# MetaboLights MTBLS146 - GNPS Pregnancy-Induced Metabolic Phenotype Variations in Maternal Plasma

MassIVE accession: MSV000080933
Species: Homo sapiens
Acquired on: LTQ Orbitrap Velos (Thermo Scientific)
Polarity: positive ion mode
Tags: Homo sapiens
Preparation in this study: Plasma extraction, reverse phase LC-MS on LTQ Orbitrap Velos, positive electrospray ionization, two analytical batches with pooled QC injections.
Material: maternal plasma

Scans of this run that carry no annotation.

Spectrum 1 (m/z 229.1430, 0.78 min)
vs above 50% of base peak: 211.138 | s 15-50%: 129.101,147.085 | m 4-15%: 111.097,141.131,193.155 | w below 4%: 88.111,101.141,182.978,197.078

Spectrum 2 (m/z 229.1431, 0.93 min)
vs above 50% of base peak: 211.190 | s 15-50%: 129.103,147.102 | m 4-15%: 111.120,141.140,193.170 | w below 4%: 183.095,185.179,197.079,201.137

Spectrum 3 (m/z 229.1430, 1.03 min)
vs above 50% of base peak: 211.153 | s 15-50%: 129.101,147.063 | m 4-15%: 193.110 | w below 4%: 101.133,141.109,183.045,185.104,197.114,201.104

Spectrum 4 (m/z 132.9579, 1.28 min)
vs above 50% of base peak: 88.968 | m 4-15%: 87.007,88.036,100.997,105.039,115.061 | w below 4%: 73.066,89.965,97.057,118.921

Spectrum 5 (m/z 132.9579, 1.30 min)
vs above 50% of base peak: 89.003 | m 4-15%: 87.107,88.097,101.045,105.136,115.036 | w below 4%: 89.981,91.078,97.051,115.992

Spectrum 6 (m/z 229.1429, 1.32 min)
vs above 50% of base peak: 211.149 | s 15-50%: 129.103,147.099 | m 4-15%: 111.116,193.148 | w below 4%: 71.098,88.119,183.170,185.051,197.153

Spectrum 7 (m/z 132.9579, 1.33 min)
vs above 50% of base peak: 88.973 | m 4-15%: 88.070,97.043,101.046,105.067,114.985 | w below 4%: 73.091,89.991,91.080,103.054

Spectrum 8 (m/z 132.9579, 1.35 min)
vs above 50% of base peak: 88.990 | m 4-15%: 87.039,88.062,101.118,105.076,115.034 | w below 4%: 90.074,97.097,116.118

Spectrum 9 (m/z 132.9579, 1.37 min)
vs above 50% of base peak: 89.012 | m 4-15%: 86.105,87.008,88.058,97.030,101.022,105.078,114.993 | w below 4%: 73.062,91.053

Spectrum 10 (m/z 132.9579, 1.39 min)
vs above 50% of base peak: 88.977 | m 4-15%: 87.065,88.106,97.092,101.022,115.020 | w below 4%: 90.020,91.106

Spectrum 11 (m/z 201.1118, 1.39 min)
vs above 50% of base peak: 129.040,183.073 | s 15-50%: 111.078 | m 4-15%: 147.065,157.016,168.955 | w below 4%: 101.086,154.974,165.098,173.063

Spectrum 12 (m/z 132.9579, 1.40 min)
vs above 50% of base peak: 89.003 | m 4-15%: 87.044,88.090,101.070,115.053 | w below 4%: 90.058,91.116

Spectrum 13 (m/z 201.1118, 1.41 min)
vs above 50% of base peak: 129.088,183.136 | s 15-50%: 111.112 | m 4-15%: 147.084,155.037,157.046,169.024 | w below 4%: 159.144,165.133,173.037

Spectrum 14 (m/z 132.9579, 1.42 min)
vs above 50% of base peak: 88.956 | m 4-15%: 86.103,87.043,88.050,100.983,105.038,115.065 | w below 4%: 73.064,91.126,97.020

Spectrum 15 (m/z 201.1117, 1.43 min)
vs above 50% of base peak: 129.055,183.086 | s 15-50%: 111.081 | m 4-15%: 101.109,147.062,156.985,168.988 | w below 4%: 155.063,165.087,173.025

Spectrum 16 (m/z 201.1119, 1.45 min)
vs above 50% of base peak: 129.070,183.067 | s 15-50%: 111.095 | m 4-15%: 101.085,147.052,156.958,169.014 | w below 4%: 154.953,165.091,172.939

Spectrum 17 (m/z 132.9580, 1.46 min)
vs above 50% of base peak: 88.968 | m 4-15%: 86.123,87.070,88.058,101.101,105.072,114.991 | w below 4%: 90.010,91.073,97.024

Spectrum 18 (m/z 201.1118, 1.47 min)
vs above 50% of base peak: 129.089,183.117 | s 15-50%: 111.072 | m 4-15%: 101.111,147.060,169.025 | w below 4%: 155.018,157.132,165.155,173.190

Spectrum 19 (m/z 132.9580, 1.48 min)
vs above 50% of base peak: 88.999 | m 4-15%: 87.051,88.030,97.072,101.036,105.043,115.007 | w below 4%: 89.992

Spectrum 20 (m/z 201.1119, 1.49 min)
vs above 50% of base peak: 129.074,183.090 | s 15-50%: 111.073 | m 4-15%: 147.090,154.963,156.975,168.986 | w below 4%: 101.100,165.081,173.036

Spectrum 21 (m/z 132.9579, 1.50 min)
vs above 50% of base peak: 89.020,101.035 | s 15-50%: 115.010 | m 4-15%: 87.063,88.083,105.100 | w below 4%: 73.082,90.047,91.113,119.102

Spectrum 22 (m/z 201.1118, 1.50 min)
vs above 50% of base peak: 129.073,183.080 | s 15-50%: 111.080 | m 4-15%: 101.088,147.022,154.995,156.975,168.992 | w below 4%: 165.129,173.037

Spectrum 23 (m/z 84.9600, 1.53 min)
vs above 50% of base peak: 57.041 | s 15-50%: 67.088 | m 4-15%: 59.083,71.087

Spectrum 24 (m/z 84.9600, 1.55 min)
vs above 50% of base peak: 57.098,67.188 | s 15-50%: 55.220,63.340,71.208 | m 4-15%: 73.094

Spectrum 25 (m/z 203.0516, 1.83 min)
vs above 50% of base peak: 143.025 | s 15-50%: 82.963,185.114 | m 4-15%: 80.966,129.131 | w below 4%: 130.163,135.117,160.082,171.100

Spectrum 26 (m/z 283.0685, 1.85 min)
vs above 50% of base peak: 239.073 | s 15-50%: 152.936,214.819,217.152,219.177 | m 4-15%: 164.877,222.943,224.871,244.898,247.025

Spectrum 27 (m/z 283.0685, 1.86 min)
vs above 50% of base peak: 239.097 | s 15-50%: 153.013,217.152 | m 4-15%: 157.111,214.857,223.039,224.879,240.171,245.010,247.049

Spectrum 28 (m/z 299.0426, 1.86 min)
vs above 50% of base peak: 230.884 | s 15-50%: 114.937,180.923,239.033,241.011,260.900,262.938 | m 4-15%: 112.997,130.148,253.100

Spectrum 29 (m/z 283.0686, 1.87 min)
vs above 50% of base peak: 239.048 | s 15-50%: 152.956,217.185 | m 4-15%: 214.850,219.242,222.989,225.011,240.120,244.897,246.917

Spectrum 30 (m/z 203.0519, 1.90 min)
vs above 50% of base peak: 143.050 | s 15-50%: 185.187 | m 4-15%: 113.081,165.054,175.023 | w below 4%: 63.056,83.003,159.990

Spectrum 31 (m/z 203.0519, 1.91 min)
vs above 50% of base peak: 143.153,185.089 | m 4-15%: 113.033,130.882 | w below 4%: 158.957

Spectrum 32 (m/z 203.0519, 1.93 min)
vs above 50% of base peak: 143.054 | s 15-50%: 184.967 | m 4-15%: 116.074,150.095,158.094,165.084,174.967 | w below 4%: 126.121,188.178

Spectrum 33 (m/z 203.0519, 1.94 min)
vs above 50% of base peak: 158.166 | s 15-50%: 116.151,143.175,185.127 | m 4-15%: 186.113 | w below 4%: 113.072,130.089,161.187,188.169

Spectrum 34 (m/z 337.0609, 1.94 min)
vs above 50% of base peak: 203.074,204.001,217.054,247.099,279.111 | s 15-50%: 175.041,233.076 | m 4-15%: 221.086,291.073,293.129

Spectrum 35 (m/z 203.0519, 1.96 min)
vs above 50% of base peak: 158.099,172.117 | s 15-50%: 88.088,116.090,133.156,143.034 | m 4-15%: 70.037,160.184,185.141 | w below 4%: 83.007

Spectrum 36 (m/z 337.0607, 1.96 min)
vs above 50% of base peak: 203.077,204.014,217.093,247.113,279.114 | s 15-50%: 175.074,233.085 | m 4-15%: 221.082,291.078,293.153

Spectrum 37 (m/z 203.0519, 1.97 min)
vs above 50% of base peak: 116.083,158.103,172.121 | s 15-50%: 115.082,133.172 | m 4-15%: 143.096,159.089,175.087,185.055 | w below 4%: 160.091

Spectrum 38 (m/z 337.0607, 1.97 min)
vs above 50% of base peak: 203.101,204.022,217.073,247.112,279.123 | s 15-50%: 175.097,233.074 | m 4-15%: 221.093,291.105,293.135

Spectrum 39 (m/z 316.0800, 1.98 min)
vs above 50% of base peak: 239.210 | s 15-50%: 156.202,195.177,211.177,225.195,253.250,271.209 | m 4-15%: 207.193,213.215,255.292

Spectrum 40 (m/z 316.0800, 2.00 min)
vs above 50% of base peak: 239.176 | s 15-50%: 136.172,138.168,154.139,156.146,195.108,211.148,253.207,258.147,271.169

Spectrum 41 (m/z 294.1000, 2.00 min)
vs above 50% of base peak: 160.106,161.073 | s 15-50%: 132.105 | m 4-15%: 133.101,247.132,248.153

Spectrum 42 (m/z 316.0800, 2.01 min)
vs above 50% of base peak: 182.140 | s 15-50%: 239.152 | m 4-15%: 138.152,154.109,195.103,211.137,253.190,256.223,258.152,271.170

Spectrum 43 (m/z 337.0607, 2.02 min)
vs above 50% of base peak: 203.102,204.046,217.117,247.131,279.154 | s 15-50%: 175.092,233.111 | m 4-15%: 221.133,291.116,293.189

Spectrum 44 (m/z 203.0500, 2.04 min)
vs above 50% of base peak: 100.117,158.156,185.102 | s 15-50%: 115.139,116.154,133.143,143.066,172.090,186.072 | m 4-15%: 159.180

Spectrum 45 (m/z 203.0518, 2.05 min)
vs above 50% of base peak: 158.075,172.116,185.144 | s 15-50%: 115.130,116.158,125.158,143.160,186.131 | m 4-15%: 175.165,188.216

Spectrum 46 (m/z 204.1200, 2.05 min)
vs above 50% of base peak: 85.067,145.047 | m 4-15%: 60.116,144.105

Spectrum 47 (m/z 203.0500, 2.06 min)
vs above 50% of base peak: 143.031,172.204,185.115 | s 15-50%: 100.070,158.097,175.142 | m 4-15%: 126.139,133.143,160.149,186.160

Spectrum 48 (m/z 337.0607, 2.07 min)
vs above 50% of base peak: 203.145,204.067,217.142,247.139,279.187 | s 15-50%: 175.112,233.122 | m 4-15%: 221.107,291.160,293.197

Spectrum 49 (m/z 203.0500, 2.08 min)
vs above 50% of base peak: 100.100,116.073,143.113,158.158,185.107 | s 15-50%: 115.096,125.150,133.145,172.198,175.186

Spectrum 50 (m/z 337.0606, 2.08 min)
vs above 50% of base peak: 203.077,204.028,217.095,247.124,279.117 | s 15-50%: 175.074,233.104 | m 4-15%: 221.089,291.129,293.155

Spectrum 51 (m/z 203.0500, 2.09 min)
vs above 50% of base peak: 143.137,158.170,185.101 | s 15-50%: 70.072,115.130,125.139,126.167,133.095,175.085,186.160

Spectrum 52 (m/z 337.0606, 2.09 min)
vs above 50% of base peak: 203.098,204.029,217.110,247.125,279.170 | s 15-50%: 175.086,233.122 | m 4-15%: 221.089,291.089,293.166

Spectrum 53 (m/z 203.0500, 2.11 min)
vs above 50% of base peak: 100.112,143.033,158.204,172.220,185.178 | s 15-50%: 116.127,147.171,159.133,175.107,186.159

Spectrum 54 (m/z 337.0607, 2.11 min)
vs above 50% of base peak: 203.113,204.059,217.092,247.145,279.145 | s 15-50%: 175.098,233.102 | m 4-15%: 221.129,291.154,293.177

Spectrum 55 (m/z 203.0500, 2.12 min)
vs above 50% of base peak: 116.099,142.982,158.176,172.190,185.105 | s 15-50%: 133.155,146.185,157.165,159.199,175.218

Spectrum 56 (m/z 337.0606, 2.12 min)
vs above 50% of base peak: 203.118,204.053,217.105,247.154,279.170 | s 15-50%: 175.120,233.108 | m 4-15%: 221.115,291.155,293.175

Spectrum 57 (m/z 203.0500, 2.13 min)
vs above 50% of base peak: 172.083,185.060 | s 15-50%: 116.147,125.153,133.055,158.109,186.067 | m 4-15%: 114.010,147.062,175.159

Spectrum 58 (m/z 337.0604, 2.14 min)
vs above 50% of base peak: 203.100,204.022,217.083,247.103,279.125 | s 15-50%: 175.081,233.083 | m 4-15%: 221.112,291.143,293.128

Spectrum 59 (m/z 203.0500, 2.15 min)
vs above 50% of base peak: 143.064,158.126,172.156,185.183 | s 15-50%: 100.136,115.145,125.162,126.101,133.123,175.072

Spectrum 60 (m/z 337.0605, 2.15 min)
vs above 50% of base peak: 203.106,204.058,217.103,247.138,279.140 | s 15-50%: 175.114,233.130 | m 4-15%: 221.110,291.119,293.191

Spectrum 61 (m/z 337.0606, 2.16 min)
vs above 50% of base peak: 203.128,204.064,217.100,247.124,279.163 | s 15-50%: 175.114,233.107,291.121 | m 4-15%: 221.140,293.188

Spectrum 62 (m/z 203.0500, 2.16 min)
vs above 50% of base peak: 143.124,172.219,185.151 | s 15-50%: 88.106,133.173,160.160,170.808,175.196,186.185 | m 4-15%: 129.158

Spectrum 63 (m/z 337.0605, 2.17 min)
vs above 50% of base peak: 203.084,204.013,217.077,247.100,279.126 | s 15-50%: 175.080,233.103,291.134 | m 4-15%: 221.097,293.158

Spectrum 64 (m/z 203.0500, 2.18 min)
vs above 50% of base peak: 143.139,172.221,185.081 | s 15-50%: 133.144,158.154,175.126,186.167 | m 4-15%: 121.156,125.136,140.145

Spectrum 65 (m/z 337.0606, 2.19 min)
vs above 50% of base peak: 203.092,204.037,217.072,247.138,279.137 | s 15-50%: 175.088,233.112 | m 4-15%: 221.089,291.129,293.165

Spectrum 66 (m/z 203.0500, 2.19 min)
vs above 50% of base peak: 158.087,172.217,185.217 | s 15-50%: 125.141,143.049,159.111,160.041,175.162 | m 4-15%: 171.061,186.162

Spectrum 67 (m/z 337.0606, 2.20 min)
vs above 50% of base peak: 203.112,204.037,217.078,247.114,279.126 | s 15-50%: 175.074,233.091,291.099 | m 4-15%: 221.074,293.140

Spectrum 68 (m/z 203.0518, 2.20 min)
vs above 50% of base peak: 100.090,116.094,143.044,158.121,172.219,185.195 | s 15-50%: 118.025,146.110,159.164,175.055

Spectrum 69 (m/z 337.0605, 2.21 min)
vs above 50% of base peak: 203.138,204.068,217.112,247.137,279.183 | s 15-50%: 175.128,233.150 | m 4-15%: 221.143,291.157,293.164

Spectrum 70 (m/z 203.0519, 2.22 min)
vs above 50% of base peak: 172.153,185.102 | s 15-50%: 118.102,133.119,157.092,159.170,160.094,171.138,175.121,186.097

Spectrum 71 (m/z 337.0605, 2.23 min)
vs above 50% of base peak: 203.084,204.011,217.069,247.119,279.139 | s 15-50%: 175.048,233.085,291.105 | m 4-15%: 221.107,293.160

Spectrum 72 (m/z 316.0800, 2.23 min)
vs above 50% of base peak: 239.166 | s 15-50%: 154.152,156.134,195.138,211.133,225.172,253.214,258.149,271.172 | m 4-15%: 183.081

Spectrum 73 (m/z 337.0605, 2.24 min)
vs above 50% of base peak: 203.114,204.039,217.092,247.091,279.136 | s 15-50%: 175.074,233.105 | m 4-15%: 221.111,291.113,293.151

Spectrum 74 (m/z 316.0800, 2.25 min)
vs above 50% of base peak: 239.145 | s 15-50%: 136.182,154.117,156.152,195.092,211.146,225.177,253.204,258.131,271.148

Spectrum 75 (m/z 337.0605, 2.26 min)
vs above 50% of base peak: 203.124,204.035,217.115,247.110,279.146 | s 15-50%: 175.101,233.115,291.176 | m 4-15%: 221.112,293.151

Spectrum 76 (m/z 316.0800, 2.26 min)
vs above 50% of base peak: 239.129 | s 15-50%: 138.174,154.101,156.147,195.130,211.120,253.182,256.277,258.122,271.133

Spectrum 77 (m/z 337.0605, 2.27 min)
vs above 50% of base peak: 203.099,204.043,217.085,247.130,279.144 | s 15-50%: 175.087,233.080 | m 4-15%: 221.117,291.119,293.174

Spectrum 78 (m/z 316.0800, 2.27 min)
vs above 50% of base peak: 239.173 | s 15-50%: 156.176,195.154,211.167,253.237,271.200 | m 4-15%: 183.101,225.211,255.257,258.191

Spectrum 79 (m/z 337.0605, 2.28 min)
vs above 50% of base peak: 203.122,204.031,217.113,247.130,279.109 | s 15-50%: 175.071,233.094,291.086 | m 4-15%: 221.114,293.173

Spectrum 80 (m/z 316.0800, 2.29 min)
vs above 50% of base peak: 239.147 | s 15-50%: 136.171,138.179,154.125,156.159,195.111,211.132,253.195,258.136,271.166

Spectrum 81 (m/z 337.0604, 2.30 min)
vs above 50% of base peak: 203.102,204.063,217.084,247.118,279.142 | s 15-50%: 175.090,233.087,291.111 | m 4-15%: 221.102,293.140

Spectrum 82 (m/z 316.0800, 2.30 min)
vs above 50% of base peak: 239.142 | s 15-50%: 138.168,154.121,156.136,195.115,211.129,225.154,253.186,256.191,271.130

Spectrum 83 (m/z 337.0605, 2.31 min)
vs above 50% of base peak: 203.126,204.058,217.086,247.143,279.151 | s 15-50%: 175.069,233.094,291.111 | m 4-15%: 221.109,293.158

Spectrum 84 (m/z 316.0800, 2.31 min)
vs above 50% of base peak: 239.180 | s 15-50%: 154.172,156.173,195.130,211.172,225.188,253.233,258.200,271.184 | m 4-15%: 183.114

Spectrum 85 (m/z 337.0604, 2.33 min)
vs above 50% of base peak: 203.136,204.070,217.134,247.132,279.141 | s 15-50%: 175.102,233.129,291.127 | m 4-15%: 221.129,293.168

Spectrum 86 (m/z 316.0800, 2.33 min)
vs above 50% of base peak: 239.170 | s 15-50%: 154.140,156.177,195.137,211.148,253.223,258.161,271.180 | m 4-15%: 183.096,225.185

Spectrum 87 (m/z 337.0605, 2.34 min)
vs above 50% of base peak: 203.117,204.047,217.109,247.144,279.158 | s 15-50%: 175.103,233.106,291.134 | m 4-15%: 221.095,293.182

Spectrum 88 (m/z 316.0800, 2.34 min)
vs above 50% of base peak: 239.128 | s 15-50%: 136.171,138.154,154.098,195.077,211.105,253.184,256.295,258.122,271.133

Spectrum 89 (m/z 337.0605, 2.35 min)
vs above 50% of base peak: 203.085,204.019,217.085,247.122,279.131 | s 15-50%: 175.083,233.085,291.106 | m 4-15%: 221.092,293.153

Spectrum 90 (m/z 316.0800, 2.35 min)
vs above 50% of base peak: 239.165 | s 15-50%: 154.166,156.164,195.113,211.124,253.208,256.248,258.152,271.139 | m 4-15%: 225.181

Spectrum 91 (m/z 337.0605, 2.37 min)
vs above 50% of base peak: 203.086,204.011,217.067,247.080,279.119 | s 15-50%: 175.044,233.076,291.091 | m 4-15%: 221.085,293.106

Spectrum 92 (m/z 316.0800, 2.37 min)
vs above 50% of base peak: 239.163 | s 15-50%: 154.141,156.163,195.128,211.131,225.153,253.211,258.143,271.197 | m 4-15%: 183.099

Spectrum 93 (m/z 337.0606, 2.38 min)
vs above 50% of base peak: 203.065,203.983,217.050,247.096,279.092 | s 15-50%: 175.046,233.086,291.073 | m 4-15%: 221.085,293.115

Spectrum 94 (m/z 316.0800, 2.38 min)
vs above 50% of base peak: 239.155 | s 15-50%: 138.184,154.115,156.120,195.117,211.133,253.204,256.242,258.138,271.146

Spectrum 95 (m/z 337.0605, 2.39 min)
vs above 50% of base peak: 203.096,204.020,217.087,247.112,279.110 | s 15-50%: 175.064,233.094,291.102 | m 4-15%: 221.077,293.119

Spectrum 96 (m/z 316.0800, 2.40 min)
vs above 50% of base peak: 239.123 | s 15-50%: 136.159,138.162,154.115,195.115,211.121,253.162,256.237,258.144,271.124

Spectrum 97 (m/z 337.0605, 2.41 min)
vs above 50% of base peak: 203.108,204.034,217.054,247.103,279.119 | s 15-50%: 175.083,233.094,291.083 | m 4-15%: 221.082,293.159

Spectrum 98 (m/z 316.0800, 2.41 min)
vs above 50% of base peak: 239.159 | s 15-50%: 154.117,156.164,195.120,211.135,225.164,253.191,258.138,271.155 | m 4-15%: 181.201

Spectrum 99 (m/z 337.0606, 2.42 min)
vs above 50% of base peak: 203.077,204.018,217.052,247.110,279.109 | s 15-50%: 175.065,233.070,291.104 | m 4-15%: 221.082,293.126

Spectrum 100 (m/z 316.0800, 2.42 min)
vs above 50% of base peak: 239.160 | s 15-50%: 136.177,138.164,154.121,195.115,211.127,253.183,256.255,258.151,271.163

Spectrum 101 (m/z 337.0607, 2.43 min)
vs above 50% of base peak: 203.121,204.015,217.105,247.124,279.133 | s 15-50%: 175.091,233.100,291.079 | m 4-15%: 221.110,293.171

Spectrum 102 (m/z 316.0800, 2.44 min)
vs above 50% of base peak: 239.179 | s 15-50%: 154.168,156.188,195.180,211.161,225.211,253.238,258.170,271.188 | m 4-15%: 255.230

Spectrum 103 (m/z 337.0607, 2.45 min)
vs above 50% of base peak: 203.097,204.029,217.073,247.105,279.124 | s 15-50%: 175.056,233.070,291.064 | m 4-15%: 221.094,293.147

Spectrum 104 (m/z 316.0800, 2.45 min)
vs above 50% of base peak: 239.203 | s 15-50%: 154.189,156.181,195.156,211.176,225.214,253.265,271.186 | m 4-15%: 183.098,258.197

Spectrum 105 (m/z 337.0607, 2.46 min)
vs above 50% of base peak: 203.075,203.991,217.057,247.094,279.120 | s 15-50%: 175.062,233.075 | m 4-15%: 221.072,291.059,293.144

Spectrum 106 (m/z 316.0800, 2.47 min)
vs above 50% of base peak: 239.164 | s 15-50%: 154.148,156.147,195.140,211.166,225.177,253.211,258.199,271.165 | m 4-15%: 183.092

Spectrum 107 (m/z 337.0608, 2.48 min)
vs above 50% of base peak: 203.106,204.057,217.107,247.141,279.159 | s 15-50%: 175.093,233.115 | m 4-15%: 221.115,291.134,293.165

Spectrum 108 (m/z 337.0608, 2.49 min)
vs above 50% of base peak: 203.118,204.049,217.086,247.117,279.167 | s 15-50%: 175.097,233.116,291.131 | m 4-15%: 221.125,293.189

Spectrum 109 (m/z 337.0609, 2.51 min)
vs above 50% of base peak: 203.104,204.038,217.080,247.137,279.142 | s 15-50%: 175.094,233.104,291.093 | m 4-15%: 221.112,293.135

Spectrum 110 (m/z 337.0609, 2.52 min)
vs above 50% of base peak: 203.079,204.015,217.059,247.069,279.085 | s 15-50%: 175.067,233.101,291.105 | m 4-15%: 221.087,293.129

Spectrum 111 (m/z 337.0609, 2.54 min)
vs above 50% of base peak: 203.105,204.040,217.092,247.108,279.119 | s 15-50%: 175.087,233.113,291.134 | m 4-15%: 221.096,293.119

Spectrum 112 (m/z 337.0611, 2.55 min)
vs above 50% of base peak: 203.116,204.034,217.092,247.130,279.114 | s 15-50%: 175.085,233.090,291.121 | m 4-15%: 221.085,293.136

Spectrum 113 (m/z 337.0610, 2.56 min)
vs above 50% of base peak: 203.084,204.025,217.094,247.103,279.122 | s 15-50%: 175.091,233.088,291.082 | m 4-15%: 221.108,293.144

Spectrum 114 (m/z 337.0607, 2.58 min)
vs above 50% of base peak: 203.115,204.023,217.089,247.126,279.107 | s 15-50%: 175.105,233.117,291.114 | m 4-15%: 221.118,293.140

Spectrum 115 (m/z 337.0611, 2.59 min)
vs above 50% of base peak: 203.103,204.027,217.089,247.085,279.116 | s 15-50%: 175.073,233.080,291.100 | m 4-15%: 221.099,293.130

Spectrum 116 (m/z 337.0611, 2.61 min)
vs above 50% of base peak: 203.112,204.021,217.099,247.116,279.163 | s 15-50%: 175.086,233.092 | m 4-15%: 221.102,291.104,293.160

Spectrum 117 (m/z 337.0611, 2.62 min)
vs above 50% of base peak: 203.115,204.053,217.095,247.127,279.164 | s 15-50%: 175.107,233.121,291.124 | m 4-15%: 221.103,293.141

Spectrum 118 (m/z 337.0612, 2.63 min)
vs above 50% of base peak: 203.133,204.071,217.130,247.140,279.178 | s 15-50%: 175.132,233.142,291.153 | m 4-15%: 221.124,293.167
